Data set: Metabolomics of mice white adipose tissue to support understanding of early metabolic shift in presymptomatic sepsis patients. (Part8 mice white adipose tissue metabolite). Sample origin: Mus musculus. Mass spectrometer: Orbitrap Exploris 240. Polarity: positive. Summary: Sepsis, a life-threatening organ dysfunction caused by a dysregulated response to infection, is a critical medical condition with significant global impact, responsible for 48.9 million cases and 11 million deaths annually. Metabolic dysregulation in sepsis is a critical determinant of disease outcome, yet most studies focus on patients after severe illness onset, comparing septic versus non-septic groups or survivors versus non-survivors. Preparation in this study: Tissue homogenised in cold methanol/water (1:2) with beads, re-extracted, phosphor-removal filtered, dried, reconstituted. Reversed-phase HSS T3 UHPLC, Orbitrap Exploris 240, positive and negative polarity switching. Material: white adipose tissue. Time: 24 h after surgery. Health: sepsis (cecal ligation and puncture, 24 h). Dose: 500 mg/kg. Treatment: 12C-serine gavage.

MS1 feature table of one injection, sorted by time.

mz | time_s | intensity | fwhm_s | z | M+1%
321.240 | 612 | 1.2e5 | 11 | - | -
518.813 | 612 | 6.8e4 | 40 | - | -
114.055 | 612 | 5.5e4 | 5 | - | -
158.962 | 612 | 5.4e4 | 6 | - | -
87.083 | 613 | 3.6e5 | 7 | - | -
586.452 | 613 | 9.3e4 | 3 | - | -
387.322 | 614 | 1.1e5 | 3 | - | -
308.279 | 614 | 7.0e4 | 8 | - | -
542.426 | 614 | 9.5e4 | 3 | - | -
766.532 | 615 | 1.0e5 | 8 | - | -
498.400 | 615 | 8.8e4 | 3 | - | -
185.154 | 615 | 7.9e4 | 29 | - | -
261.242 | 616 | 6.0e5 | 4 | - | -
320.316 | 616 | 2.4e5 | 5 | - | -
491.309 | 616 | 1.1e5 | 28 | - | -
383.246 | 616 | 1.1e5 | 3 | - | -
283.225 | 616 | 8.8e4 | 6 | - | -
268.227 | 616 | 8.2e4 | 11 | - | -
213.160 | 616 | 7.4e4 | 22 | - | -
253.142 | 616 | 6.8e4 | 28 | - | -
229.143 | 616 | 5.8e4 | 3 | - | -
246.243 | 616 | 5.3e4 | 5 | - | -
527.403 | 616 | 2.0e5 | 17 | 2 | 60
303.289 | 616 | 1.9e5 | 5 | - | -
722.505 | 616 | 1.2e5 | 7 | - | -
400.273 | 616 | 1.0e5 | 3 | - | -
183.174 | 616 | 8.4e4 | 43 | - | -
343.296 | 616 | 7.6e4 | 5 | - | -
125.032 | 616 | 7.1e4 | 39 | - | -
172.170 | 616 | 6.6e4 | 6 | - | -
67.054 | 616 | 6.5e4 | 5 | - | -
350.326 | 616 | 6.3e4 | 7 | - | -
197.117 | 616 | 6.2e4 | 16 | - | -
385.154 | 617 | 4.4e5 | 5 | 1 | 21
352.246 | 617 | 9.6e4 | 3 | - | -
401.128 | 617 | 8.9e4 | 3 | - | -
556.442 | 617 | 8.0e4 | 5 | - | -
454.374 | 617 | 7.9e4 | 4 | - | -
254.248 | 617 | 7.5e4 | 3 | - | -
380.337 | 617 | 7.4e4 | 37 | - | -
85.101 | 617 | 7.3e4 | 32 | - | -
517.779 | 617 | 6.8e4 | 6 | - | -
532.711 | 617 | 6.1e4 | 7 | - | -
194.115 | 618 | 4.4e5 | 7 | - | -
283.263 | 618 | 4.1e5 | 99 | 1 | 20
394.214 | 618 | 1.8e5 | 3 | - | -
678.479 | 618 | 1.7e5 | 7 | 1 | 43
305.269 | 618 | 1.7e5 | 5 | - | -
311.295 | 618 | 1.4e5 | 8 | - | -
326.269 | 618 | 1.3e5 | 9 | - | -
408.230 | 618 | 1.2e5 | 3 | - | -
410.347 | 618 | 1.0e5 | 3 | - | -
99.080 | 618 | 9.2e4 | 61 | - | -
322.295 | 618 | 8.6e4 | 3 | - | -
210.110 | 618 | 6.1e4 | 11 | - | -
590.426 | 618 | 2.1e5 | 8 | - | -
281.210 | 618 | 9.6e4 | 6 | - | -
135.080 | 618 | 9.4e4 | 9 | - | -
143.070 | 618 | 6.9e4 | 5 | - | -
635.456 | 618 | 6.5e4 | 4 | - | -
245.051 | 618 | 6.1e4 | 7 | - | -
325.235 | 619 | 2.5e5 | 5 | - | -
278.247 | 619 | 8.6e4 | 4 | - | -
93.070 | 619 | 8.4e4 | 5 | - | -
303.253 | 619 | 7.8e4 | 5 | - | -
546.400 | 620 | 1.8e5 | 8 | - | -
634.453 | 620 | 1.8e5 | 9 | - | -
591.430 | 620 | 9.2e4 | 5 | - | -
98.079 | 620 | 8.2e4 | 18 | - | -
139.075 | 620 | 7.3e4 | 9 | - | -
653.407 | 620 | 7.2e4 | 7 | - | -
399.272 | 621 | 1.3e5 | 7 | - | -
502.374 | 621 | 1.2e5 | 10 | - | -
544.341 | 621 | 1.1e5 | 4 | - | -
163.075 | 621 | 8.1e4 | 24 | - | -
628.381 | 621 | 6.5e4 | 10 | - | -
489.314 | 621 | 6.2e4 | 6 | - | -
131.070 | 622 | 7.5e4 | 20 | - | -
511.328 | 622 | 6.3e4 | 5 | - | -
414.270 | 622 | 6.1e4 | 5 | - | -
309.227 | 622 | 6.0e4 | 5 | - | -
326.147 | 622 | 5.8e4 | 10 | - | -
106.086 | 622 | 5.7e4 | 4 | - | -
414.321 | 622 | 1.3e5 | 9 | - | -
129.048 | 622 | 7.1e4 | 10 | - | -
331.889 | 622 | 6.9e4 | 12 | - | -
313.178 | 622 | 6.5e4 | 8 | - | -
454.767 | 622 | 5.8e4 | 6 | - | -
343.296 | 622 | 5.7e4 | 7 | - | -
370.295 | 623 | 2.3e5 | 9 | - | -
458.348 | 623 | 1.5e5 | 9 | - | -
318.264 | 623 | 8.2e4 | 21 | - | -
734.570 | 623 | 7.4e4 | 9 | - | -
103.075 | 623 | 6.9e4 | 30 | - | -
532.710 | 623 | 6.4e4 | 10 | - | -
315.134 | 623 | 6.2e4 | 7 | - | -
256.300 | 624 | 6.4e4 | 9 | - | -
185.154 | 624 | 6.2e4 | 7 | - | -
520.340 | 624 | 4.6e5 | 5 | 1 | 22
593.442 | 624 | 6.6e4 | 7 | - | -
278.247 | 624 | 6.5e4 | 5 | - | -
463.343 | 625 | 1.3e5 | 7 | - | -
300.262 | 625 | 7.7e4 | 4 | - | -
481.817 | 625 | 7.5e4 | 33 | - | -
200.165 | 625 | 6.2e4 | 8 | - | -
88.022 | 625 | 6.1e4 | 20 | - | -
321.240 | 626 | 9.4e4 | 3 | - | -
434.852 | 626 | 7.1e4 | 25 | - | -
177.956 | 626 | 6.9e4 | 22 | - | -
479.371 | 626 | 6.9e4 | 11 | - | -
136.990 | 626 | 6.4e4 | 4 | - | -
507.793 | 626 | 7.1e4 | 12 | - | -
300.229 | 626 | 5.4e4 | 7 | - | -
265.253 | 627 | 7.8e4 | 26 | - | -
199.133 | 627 | 7.5e4 | 10 | - | -
469.296 | 627 | 6.7e4 | 6 | - | -
632.277 | 627 | 6.4e4 | 14 | - | -
672.411 | 627 | 6.3e4 | 15 | - | -
244.227 | 627 | 6.3e4 | 7 | - | -
449.254 | 628 | 3.5e5 | 5 | - | -
347.316 | 628 | 1.8e5 | 5 | - | -
587.868 | 628 | 8.8e4 | 12 | - | -
467.301 | 628 | 7.1e4 | 8 | - | -
127.075 | 628 | 6.8e4 | 5 | - | -
528.768 | 628 | 6.6e4 | 16 | - | -
471.236 | 628 | 5.8e5 | 4 | 1 | 25
364.342 | 628 | 5.7e5 | 5 | 1 | 23
371.101 | 628 | 4.9e5 | 5 | 1 | 34
444.299 | 628 | 3.7e5 | 5 | - | -
487.211 | 628 | 2.7e5 | 4 | - | -
403.127 | 628 | 1.3e5 | 3 | - | -
548.452 | 628 | 7.2e4 | 15 | - | -
213.160 | 629 | 7.5e4 | 10 | - | -
70.073 | 629 | 7.4e4 | 13 | - | -
684.204 | 629 | 6.6e4 | 7 | - | -
70.065 | 629 | 8.5e4 | 41 | - | -
207.159 | 629 | 7.5e4 | 31 | - | -
619.527 | 629 | 6.9e4 | 9 | - | -
172.170 | 629 | 6.6e4 | 10 | - | -
158.118 | 629 | 6.6e4 | 4 | - | -
614.484 | 629 | 6.4e4 | 10 | - | -
287.269 | 629 | 5.8e4 | 6 | - | -
609.881 | 630 | 8.2e4 | 10 | - | -
399.347 | 630 | 6.8e4 | 9 | - | -
184.133 | 630 | 6.4e4 | 7 | - | -
175.036 | 630 | 5.8e4 | 7 | - | -
228.232 | 631 | 4.2e5 | 6 | 1 | 16
174.962 | 631 | 7.9e4 | 48 | - | -
347.125 | 631 | 6.8e4 | 5 | - | -
804.489 | 631 | 6.7e4 | 16 | - | -
148.097 | 631 | 5.9e4 | 8 | - | -
564.359 | 631 | 8.5e4 | 50 | - | -
491.309 | 631 | 7.1e4 | 9 | - | -
733.551 | 631 | 6.7e4 | 3 | - | -
135.117 | 632 | 9.4e4 | 35 | - | -
190.988 | 632 | 7.1e4 | 7 | - | -
503.799 | 632 | 6.5e4 | 9 | - | -
314.268 | 633 | 1.4e5 | 5 | - | -
135.102 | 633 | 5.4e4 | 3 | - | -
505.390 | 633 | 1.4e5 | 20 | - | -
415.211 | 633 | 7.5e4 | 51 | - | -
517.778 | 633 | 7.4e4 | 9 | - | -
150.112 | 633 | 6.4e4 | 11 | - | -
285.279 | 633 | 6.3e4 | 8 | - | -
121.954 | 633 | 6.1e4 | 5 | - | -
261.221 | 634 | 7.5e4 | 4 | - | -
446.802 | 634 | 6.7e4 | 14 | - | -
279.232 | 635 | 1.5e5 | 17 | - | -
571.429 | 635 | 8.3e4 | 16 | - | -
579.362 | 635 | 8.2e4 | 7 | - | -
89.964 | 635 | 6.4e4 | 10 | - | -
70.073 | 635 | 6.0e4 | 14 | - | -
114.066 | 635 | 5.4e4 | 6 | - | -
600.468 | 635 | 4.2e5 | 11 | 1 | 42
507.794 | 635 | 7.8e4 | 6 | - | -
257.248 | 635 | 6.8e4 | 5 | - | -
609.881 | 635 | 5.9e4 | 8 | - | -
454.767 | 635 | 5.5e4 | 4 | - | -
379.238 | 636 | 4.5e5 | 5 | 1 | 31
515.263 | 636 | 3.7e5 | 5 | 1 | 27
362.211 | 636 | 2.1e5 | 5 | - | -
115.039 | 636 | 1.5e5 | 125 | - | -
531.237 | 636 | 1.3e5 | 5 | - | -
384.193 | 636 | 1.1e5 | 3 | - | -
394.316 | 636 | 8.7e4 | 3 | - | -
244.227 | 636 | 6.0e4 | 16 | - | -
187.096 | 636 | 6.0e4 | 7 | - | -
556.442 | 637 | 4.9e5 | 11 | - | -
493.281 | 637 | 3.1e5 | 5 | 1 | 22
250.086 | 637 | 2.8e5 | 5 | - | -
457.400 | 637 | 1.2e5 | 3 | - | -
463.342 | 637 | 1.2e5 | 5 | - | -
572.453 | 637 | 9.8e4 | 3 | - | -
679.341 | 637 | 8.2e4 | 13 | - | -
119.085 | 637 | 7.5e4 | 12 | - | -
254.248 | 637 | 7.2e4 | 3 | - | -
223.206 | 637 | 7.1e4 | 5 | - | -
88.022 | 637 | 7.1e4 | 12 | - | -
154.123 | 637 | 6.8e4 | 10 | - | -
103.050 | 637 | 6.7e4 | 21 | - | -
521.773 | 637 | 6.4e4 | 13 | - | -
512.416 | 637 | 5.5e5 | 11 | - | -
535.335 | 637 | 1.0e5 | 62 | - | -
631.393 | 637 | 1.0e5 | 5 | - | -
67.054 | 637 | 8.0e4 | 18 | - | -
215.126 | 637 | 7.6e4 | 51 | - | -
136.990 | 637 | 6.9e4 | 9 | - | -
397.272 | 637 | 6.7e4 | 8 | - | -
192.008 | 637 | 6.0e4 | 4 | - | -
230.890 | 637 | 6.0e4 | 13 | - | -
114.055 | 637 | 5.9e4 | 11 | - | -
197.117 | 637 | 5.7e4 | 6 | - | -
441.330 | 638 | 1.1e5 | 3 | - | -
144.983 | 638 | 8.8e4 | 43 | - | -
93.070 | 638 | 8.1e4 | 5 | - | -
308.280 | 638 | 6.3e4 | 6 | - | -
200.165 | 638 | 5.8e4 | 7 | - | -
313.178 | 638 | 5.7e4 | 11 | - | -
194.115 | 639 | 6.2e5 | 6 | - | -
173.117 | 639 | 2.7e5 | 7 | - | -
188.128 | 639 | 2.4e5 | 6 | - | -
211.206 | 639 | 1.5e5 | 4 | - | -
135.080 | 639 | 1.3e5 | 10 | - | -
189.112 | 639 | 1.2e5 | 12 | - | -
352.246 | 639 | 1.1e5 | 4 | - | -
187.133 | 639 | 1.1e5 | 16 | - | -
427.378 | 639 | 9.9e4 | 43 | - | -
109.065 | 639 | 7.8e4 | 8 | - | -
193.970 | 639 | 7.8e4 | 52 | - | -
210.110 | 639 | 6.8e4 | 4 | - | -
199.133 | 639 | 6.6e4 | 11 | - | -
313.310 | 639 | 6.3e4 | 6 | - | -
341.209 | 639 | 3.1e5 | 5 | - | -
320.279 | 639 | 2.1e5 | 5 | - | -
469.393 | 639 | 1.5e5 | 7 | - | -
694.496 | 639 | 1.4e5 | 97 | - | -
361.306 | 639 | 1.0e5 | 3 | - | -
380.301 | 639 | 1.0e5 | 5 | - | -
97.101 | 639 | 8.9e4 | 39 | - | -
309.241 | 639 | 7.7e4 | 5 | - | -
199.126 | 639 | 7.6e4 | 42 | - | -
318.264 | 639 | 7.3e4 | 12 | - | -
771.476 | 639 | 6.9e4 | 3 | 2 | 114
434.852 | 639 | 6.8e4 | 13 | - | -
365.303 | 639 | 6.5e4 | 6 | - | -
165.112 | 639 | 5.9e4 | 4 | - | -
295.226 | 639 | 5.7e4 | 5 | - | -
472.780 | 640 | 9.1e4 | 63 | - | -
336.311 | 640 | 7.8e4 | 20 | - | -
804.490 | 640 | 7.3e4 | 5 | - | -
619.527 | 640 | 7.1e4 | 4 | - | -
143.107 | 640 | 6.6e4 | 9 | - | -
307.262 | 640 | 5.5e4 | 4 | - | -
424.363 | 641 | 3.5e5 | 6 | - | -
749.464 | 641 | 1.6e5 | 5 | 2 | 68
776.573 | 641 | 1.1e5 | 15 | - | -
142.123 | 641 | 9.6e4 | 20 | - | -
230.183 | 641 | 6.6e4 | 5 | - | -
369.428 | 641 | 1.1e5 | 59 | - | -
483.377 | 641 | 1.1e5 | 18 | - | -
760.463 | 641 | 7.1e4 | 9 | - | -
207.174 | 641 | 5.8e4 | 8 | - | -
281.210 | 641 | 5.6e4 | 3 | - | -
727.450 | 642 | 2.3e5 | 5 | 2 | 77
732.547 | 642 | 2.1e5 | 6 | 1 | 31
347.125 | 642 | 8.7e4 | 22 | - | -
363.310 | 642 | 8.3e4 | 9 | - | -
127.075 | 642 | 7.9e4 | 14 | - | -
125.032 | 642 | 6.7e4 | 22 | - | -
653.406 | 642 | 6.4e4 | 7 | - | -
135.102 | 643 | 9.3e4 | 11 | - | -
139.075 | 643 | 7.3e4 | 28 | - | -
401.338 | 643 | 2.0e5 | 5 | - | -
261.221 | 643 | 1.9e5 | 5 | - | -
559.289 | 643 | 1.4e5 | 4 | - | -
457.350 | 643 | 1.3e5 | 4 | - | -
491.309 | 643 | 9.5e4 | 25 | - | -
446.802 | 643 | 6.9e4 | 11 | - | -
397.272 | 643 | 6.2e4 | 5 | - | -
688.521 | 644 | 2.7e5 | 5 | 1 | 43
705.437 | 644 | 2.7e5 | 7 | 2 | 92
257.248 | 644 | 9.7e4 | 7 | - | -
193.122 | 644 | 8.5e4 | 74 | - | -
131.070 | 644 | 7.1e4 | 30 | - | -
144.102 | 644 | 5.9e4 | 10 | - | -
683.424 | 645 | 4.0e5 | 6 | 2 | 77
479.371 | 645 | 7.9e4 | 11 | - | -
672.411 | 645 | 6.0e4 | 3 | - | -
114.066 | 645 | 5.4e4 | 5 | - | -
644.494 | 645 | 3.7e5 | 5 | 1 | 36
557.348 | 645 | 9.3e4 | 13 | - | -
99.080 | 645 | 8.0e4 | 8 | - | -
225.185 | 645 | 7.3e4 | 7 | - | -
172.170 | 645 | 6.6e4 | 9 | - | -
158.118 | 645 | 6.6e4 | 5 | - | -
587.868 | 646 | 9.1e4 | 9 | - | -
573.408 | 646 | 7.9e4 | 4 | - | -
129.048 | 646 | 6.8e4 | 7 | - | -
313.177 | 646 | 6.5e4 | 11 | - | -
701.409 | 647 | 9.8e4 | 119 | - | -
296.899 | 647 | 8.8e4 | 125 | - | -
661.411 | 648 | 4.7e5 | 6 | 2 | 84
518.812 | 648 | 8.0e4 | 21 | - | -
521.829 | 648 | 7.5e4 | 31 | - | -
184.133 | 648 | 6.0e4 | 5 | - | -
190.988 | 648 | 5.9e4 | 14 | - | -
557.445 | 649 | 1.5e5 | 7 | - | -
354.270 | 649 | 8.8e4 | 142 | - | -
315.134 | 649 | 7.0e4 | 7 | - | -
153.127 | 649 | 6.5e4 | 9 | - | -
470.812 | 649 | 6.3e4 | 11 | - | -
529.382 | 649 | 1.4e5 | 6 | 2 | 64
679.341 | 649 | 8.7e4 | 45 | - | -
177.956 | 649 | 6.9e4 | 9 | - | -
313.310 | 649 | 6.4e4 | 9 | - | -
503.799 | 649 | 6.3e4 | 5 | - | -
513.418 | 650 | 2.0e5 | 7 | - | -
507.793 | 650 | 8.6e4 | 22 | - | -
183.174 | 650 | 7.5e4 | 10 | - | -
163.075 | 650 | 7.1e4 | 5 | - | -
716.437 | 650 | 5.5e4 | 3 | - | -
576.378 | 651 | 3.7e5 | 5 | 1 | 33
358.308 | 651 | 9.7e4 | 11 | - | -
185.154 | 651 | 6.7e4 | 6 | - | -
369.384 | 651 | 6.6e4 | 7 | - | -
431.778 | 651 | 6.4e4 | 5 | - | -
73.969 | 651 | 5.7e4 | 3 | - | -
336.326 | 651 | 3.1e5 | 11 | 1 | 25
507.369 | 651 | 1.8e5 | 5 | 2 | 52
257.247 | 651 | 7.7e4 | 14 | - | -
168.102 | 651 | 6.9e4 | 5 | - | -
193.970 | 651 | 6.3e4 | 14 | - | -
150.112 | 651 | 5.2e4 | 11 | - | -
468.390 | 652 | 5.1e5 | 7 | - | -
716.515 | 652 | 1.1e5 | 10 | - | -
363.311 | 652 | 7.2e4 | 5 | - | -
326.147 | 652 | 6.6e4 | 7 | - | -
571.429 | 652 | 5.7e4 | 5 | - | -
661.312 | 652 | 2.9e5 | 100 | - | -
485.356 | 652 | 2.0e5 | 5 | 2 | 51
319.284 | 652 | 8.3e4 | 15 | - | -
601.374 | 652 | 6.6e4 | 4 | - | -
528.768 | 652 | 6.5e4 | 14 | - | -
463.342 | 653 | 2.6e5 | 5 | - | -
565.855 | 653 | 9.0e4 | 30 | - | -
503.887 | 653 | 8.4e4 | 14 | - | -
187.133 | 653 | 6.6e4 | 8 | - | -
193.159 | 654 | 5.9e4 | 8 | - | -
380.337 | 654 | 1.6e5 | 22 | - | -
672.490 | 654 | 1.2e5 | 11 | - | -
558.403 | 654 | 1.0e5 | 13 | - | -
197.154 | 654 | 9.4e4 | 43 | - | -
246.178 | 654 | 7.5e4 | 13 | - | -
88.022 | 654 | 7.5e4 | 6 | - | -
148.097 | 654 | 6.7e4 | 7 | - | -
200.165 | 654 | 5.8e4 | 8 | - | -
127.075 | 655 | 8.3e4 | 8 | - | -
230.183 | 655 | 8.2e4 | 22 | - | -
602.429 | 655 | 8.1e4 | 5 | - | -
337.932 | 655 | 6.5e4 | 6 | - | -
368.425 | 656 | 3.5e5 | 78 | - | -
441.330 | 656 | 2.6e5 | 5 | 2 | 55
684.297 | 656 | 1.2e5 | 70 | - | -
420.319 | 656 | 1.1e5 | 55 | - | -
580.416 | 656 | 9.4e4 | 7 | - | -
285.298 | 656 | 8.9e4 | 45 | - | -
291.232 | 656 | 8.9e4 | 5 | - | -
579.361 | 656 | 7.6e4 | 5 | - | -
241.143 | 656 | 6.3e4 | 9 | - | -
699.267 | 656 | 2.9e5 | 100 | - | -
628.463 | 656 | 1.8e5 | 6 | - | -
820.599 | 656 | 1.7e5 | 6 | - | -
419.818 | 656 | 1.2e5 | 3 | - | -
89.085 | 656 | 8.4e4 | 35 | - | -
361.222 | 656 | 7.7e4 | 8 | - | -
199.126 | 656 | 7.5e4 | 25 | - | -
337.272 | 656 | 7.3e4 | 11 | - | -
558.905 | 656 | 7.1e4 | 3 | - | -
631.392 | 656 | 7.1e4 | 12 | - | -
609.881 | 656 | 6.7e4 | 8 | - | -
243.195 | 656 | 6.6e4 | 8 | - | -
540.447 | 657 | 4.8e5 | 5 | 1 | 28
620.404 | 657 | 2.3e5 | 5 | - | -
585.441 | 657 | 7.6e4 | 4 | - | -
702.536 | 657 | 7.1e4 | 11 | - | -
619.527 | 657 | 7.0e4 | 13 | - | -
237.185 | 657 | 6.8e4 | 11 | - | -
479.371 | 657 | 6.5e4 | 20 | - | -
119.086 | 657 | 6.2e4 | 9 | - | -
399.358 | 658 | 5.6e5 | 5 | 1 | 22
397.304 | 658 | 1.5e5 | 5 | - | -
477.301 | 658 | 9.9e4 | 43 | - | -
153.127 | 658 | 7.5e4 | 4 | - | -
653.406 | 658 | 6.5e4 | 4 | - | -
776.573 | 658 | 2.5e5 | 5 | 1 | 56
514.377 | 658 | 1.1e5 | 8 | - | -
421.340 | 658 | 9.4e4 | 3 | - | -
469.295 | 658 | 8.5e4 | 16 | - | -
434.852 | 658 | 8.0e4 | 10 | - | -
253.143 | 658 | 7.9e4 | 10 | - | -
